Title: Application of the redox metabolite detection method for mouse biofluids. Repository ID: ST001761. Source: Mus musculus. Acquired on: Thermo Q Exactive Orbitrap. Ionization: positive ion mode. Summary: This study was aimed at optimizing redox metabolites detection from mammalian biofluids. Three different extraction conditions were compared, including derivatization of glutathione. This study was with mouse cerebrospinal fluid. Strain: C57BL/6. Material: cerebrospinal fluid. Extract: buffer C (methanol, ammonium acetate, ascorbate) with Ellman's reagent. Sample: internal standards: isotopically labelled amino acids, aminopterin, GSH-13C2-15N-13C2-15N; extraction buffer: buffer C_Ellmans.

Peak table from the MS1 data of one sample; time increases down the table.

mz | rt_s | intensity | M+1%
196.126 | 832 | 1.9e4 | -
121.040 | 834 | 3.8e4 | -
197.008 | 834 | 3.7e4 | -
366.066 | 834 | 3.4e4 | -
457.157 | 834 | 3.0e4 | -
107.070 | 834 | 2.7e4 | -
251.046 | 834 | 2.7e4 | -
256.983 | 834 | 1.9e4 | -
266.914 | 836 | 2.1e4 | -
196.133 | 836 | 1.7e4 | -
294.227 | 839 | 3.2e4 | -
278.247 | 839 | 1.7e4 | -
521.381 | 841 | 2.6e4 | -
358.200 | 841 | 2.6e4 | -
280.162 | 841 | 2.4e4 | -
237.169 | 841 | 2.4e4 | -
91.054 | 841 | 1.9e4 | -
460.269 | 841 | 1.8e4 | -
336.310 | 841 | 1.8e4 | -
131.090 | 842 | 5.2e4 | -
154.086 | 842 | 2.9e4 | -
159.065 | 842 | 2.8e4 | -
250.051 | 842 | 2.1e4 | -
180.159 | 844 | 2.4e4 | -
217.107 | 844 | 2.1e4 | -
405.299 | 844 | 1.9e4 | -
209.075 | 845 | 3.8e4 | -
225.052 | 845 | 2.1e4 | -
200.201 | 845 | 2.0e4 | -
118.065 | 845 | 1.9e4 | -
188.942 | 845 | 1.9e4 | -
187.144 | 845 | 1.7e4 | -
147.076 | 847 | 1.0e5 | -
418.961 | 847 | 8.0e4 | -
185.092 | 847 | 4.5e4 | -
177.039 | 847 | 3.8e4 | -
129.066 | 847 | 3.3e4 | -
83.060 | 847 | 2.9e4 | -
355.154 | 847 | 2.6e4 | -
156.077 | 847 | 2.5e4 | -
